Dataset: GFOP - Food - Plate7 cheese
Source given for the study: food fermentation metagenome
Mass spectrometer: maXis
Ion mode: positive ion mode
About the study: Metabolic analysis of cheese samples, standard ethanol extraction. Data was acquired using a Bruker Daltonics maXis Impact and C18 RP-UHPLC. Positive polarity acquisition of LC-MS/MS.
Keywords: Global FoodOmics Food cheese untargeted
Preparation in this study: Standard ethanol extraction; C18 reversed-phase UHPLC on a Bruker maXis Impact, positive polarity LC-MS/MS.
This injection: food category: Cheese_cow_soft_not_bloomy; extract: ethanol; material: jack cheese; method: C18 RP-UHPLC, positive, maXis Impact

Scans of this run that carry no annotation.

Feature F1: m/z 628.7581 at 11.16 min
215.141 3
380.249 4
409.269 4
467.306 4
505.332 4
563.380 4
621.424 3
625.400 3
628.761 100

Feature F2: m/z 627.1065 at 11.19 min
190.897 16
342.223 10
380.241 19
389.255 10
447.292 11
468.312 10
477.985 10
496.328 14
505.320 12
542.001 11
563.381 16
623.028 12
624.033 100
624.383 22
625.031 14
625.282 11
625.375 12

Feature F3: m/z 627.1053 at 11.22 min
186.123 7
313.201 10
380.247 13
389.255 9
447.292 13
467.307 7
496.333 11
505.338 8
524.349 7
542.009 15
563.385 10
624.032 100
624.372 10
625.038 15
625.306 9
625.385 7

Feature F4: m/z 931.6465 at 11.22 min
99.080 3
186.125 3
447.297 4
563.370 4
591.377 2
737.502 2
765.491 3
928.149 2
929.149 3
931.639 100

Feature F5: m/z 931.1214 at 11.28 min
157.123 2
176.076 2
203.124 2
415.226 2
475.292 3
533.326 3
591.367 4
649.421 3
707.450 3
708.464 2
765.498 3
766.496 2
881.578 3
908.622 2
928.634 3
929.136 2
931.122 100

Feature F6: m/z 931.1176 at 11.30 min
157.120 3
200.126 2
233.174 2
258.159 2
359.205 1
417.245 3
475.288 2
533.326 3
569.390 2
591.375 3
649.420 4
707.453 5
765.497 3
823.534 2
843.568 1
881.577 1
908.112 2
928.125 2
928.643 4
929.158 2
931.119 100

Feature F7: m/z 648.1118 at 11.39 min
331.209 5
351.223 4
389.253 4
447.288 4
496.338 3
505.346 4
648.107 100

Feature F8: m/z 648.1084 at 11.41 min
389.244 3
438.289 3
447.292 3
496.324 3
505.331 3
621.419 4
632.421 2
648.106 100

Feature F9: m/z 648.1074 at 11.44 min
117.093 2
380.240 3
389.250 3
409.770 1
438.288 3
452.291 2
467.818 1
496.818 2
533.333 1
554.378 2
563.384 2
632.095 2
632.418 3
648.106 100

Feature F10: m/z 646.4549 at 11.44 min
313.194 32
331.207 34
380.242 33
389.263 67
409.265 73
438.285 57
447.302 45
452.276 32
467.307 42
505.333 39
563.380 60
621.417 62
632.090 32
632.418 100
632.749 39

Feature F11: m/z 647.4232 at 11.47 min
117.089 7
135.003 5
409.263 7
438.288 8
447.294 7
467.308 5
467.810 8
496.331 6
533.323 6
563.377 6
621.410 5
632.093 4
632.421 5
647.422 100

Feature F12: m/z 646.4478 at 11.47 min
117.094 53
389.251 56
409.270 41
438.294 41
447.287 100
481.808 51
496.832 57
525.348 47
554.371 62
563.383 57
621.416 69
632.077 45
632.428 58
632.759 44

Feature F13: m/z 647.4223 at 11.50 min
117.092 6
233.176 3
351.223 3
409.262 7
438.295 3
438.793 4
447.294 4
475.288 4
505.325 3
510.327 3
632.096 3
632.422 3
632.757 4
647.423 100

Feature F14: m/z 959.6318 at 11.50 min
99.082 3
175.132 3
200.124 5
475.290 2
533.341 3
563.372 3
591.371 3
649.419 5
650.408 2
707.454 4
765.491 3
823.535 3
873.082 3
881.581 3
957.158 3
957.663 4
959.640 100

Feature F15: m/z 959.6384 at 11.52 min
99.083 3
117.092 3
157.124 4
200.119 3
229.143 3
417.247 3
591.373 3
649.411 4
707.462 3
765.498 4
957.671 5
959.640 100

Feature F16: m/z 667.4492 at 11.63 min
135.002 5
176.065 5
389.253 4
409.269 5
467.311 4
496.328 5
667.446 100

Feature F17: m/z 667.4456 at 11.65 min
87.045 3
162.049 2
176.065 5
409.272 3
417.253 2
447.297 3
475.284 3
496.323 2
505.330 2
533.335 3
651.412 3
651.772 3
652.114 2
667.450 100

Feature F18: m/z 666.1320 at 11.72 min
87.042 46
135.001 75
380.248 63
394.750 49
409.268 100
438.792 47
447.296 60
481.310 78
496.327 74
510.332 45
554.372 60
563.379 49
591.370 44
621.418 47
649.423 74
651.426 83
651.772 90
652.102 88

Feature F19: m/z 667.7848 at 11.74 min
87.046 2
117.095 1
135.003 3
342.224 2
389.256 2
390.265 2
409.268 2
417.251 1
423.259 2
438.283 2
447.292 2
475.282 1
496.333 2
505.330 2
510.326 1
525.354 2
539.358 1
563.373 2
621.414 3
651.411 2
651.771 4
652.108 2
661.468 1
667.787 100

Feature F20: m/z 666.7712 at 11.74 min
117.092 5
135.002 6
176.064 5
371.230 4
380.249 5
389.252 5
417.257 8
423.259 8
447.295 5
467.308 4
467.813 5
475.297 5
481.303 6
505.342 8
533.333 5
621.422 6
649.415 5
651.771 5
652.106 5
666.768 100

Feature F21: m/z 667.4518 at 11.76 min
99.079 2
135.001 3
176.067 3
380.245 2
389.250 3
409.271 3
438.284 2
447.298 2
467.312 1
475.293 2
481.305 2
505.330 2
539.325 1
591.371 1
621.421 2
651.765 4
652.108 2
667.450 100

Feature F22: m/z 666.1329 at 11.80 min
135.002 17
380.248 18
389.248 25
438.283 32
439.199 18
467.306 19
495.268 100
496.271 25
496.834 22
551.329 52
552.333 21
607.396 50
608.396 23
663.421 16
663.467 33

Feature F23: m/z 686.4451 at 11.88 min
162.049 3
176.067 3
423.267 4
475.289 5
591.370 3
667.785 3
671.120 3
683.430 7
686.452 100

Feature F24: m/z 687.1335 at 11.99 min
135.001 4
176.064 2
186.122 3
365.222 2
409.263 3
417.249 3
447.294 4
467.301 2
467.812 2
475.289 2
533.323 2
539.343 2
559.507 4
621.414 2
649.408 2
670.782 5
671.117 5
671.453 2
685.433 15
687.133 100

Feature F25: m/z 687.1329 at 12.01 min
132.988 2
135.006 3
380.248 2
389.246 3
409.267 4
438.294 3
447.294 2
467.319 2
467.814 3
496.328 2
563.378 3
670.784 4
671.115 2
679.455 2
685.384 2
685.436 12
687.136 100

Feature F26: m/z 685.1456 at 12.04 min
132.987 73
135.005 79
160.036 51
176.068 100
351.231 45
380.249 54
389.252 64
409.259 54
438.288 95
438.785 76
467.300 46
554.873 47
621.423 53
671.114 56
671.445 77
671.773 46
683.435 68

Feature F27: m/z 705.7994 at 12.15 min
158.964 7
176.068 5
365.726 4
394.250 5
452.284 5
510.328 5
539.846 6
591.370 6
597.397 4
686.794 11
687.146 6
687.457 6
690.129 9
690.459 7
690.788 10
691.130 5
705.802 100

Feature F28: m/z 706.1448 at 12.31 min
175.037 3
176.067 5
438.289 6
467.816 4
706.144 100

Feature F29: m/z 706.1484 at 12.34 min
135.003 7
226.950 4
409.268 5
438.286 3
706.148 100

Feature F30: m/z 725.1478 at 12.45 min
135.005 11
176.065 8
200.119 6
315.005 7
452.288 6
510.332 8
510.828 5
533.332 5
685.424 5
686.446 10
706.145 10
706.484 15
706.816 5
709.805 12
710.136 5
725.148 100

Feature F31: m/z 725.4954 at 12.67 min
135.003 11
162.049 8
176.060 7
510.332 6
685.441 7
709.799 6
725.492 100

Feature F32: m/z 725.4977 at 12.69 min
162.049 5
176.061 5
467.308 7
679.464 5
685.434 9
686.441 6
725.496 100
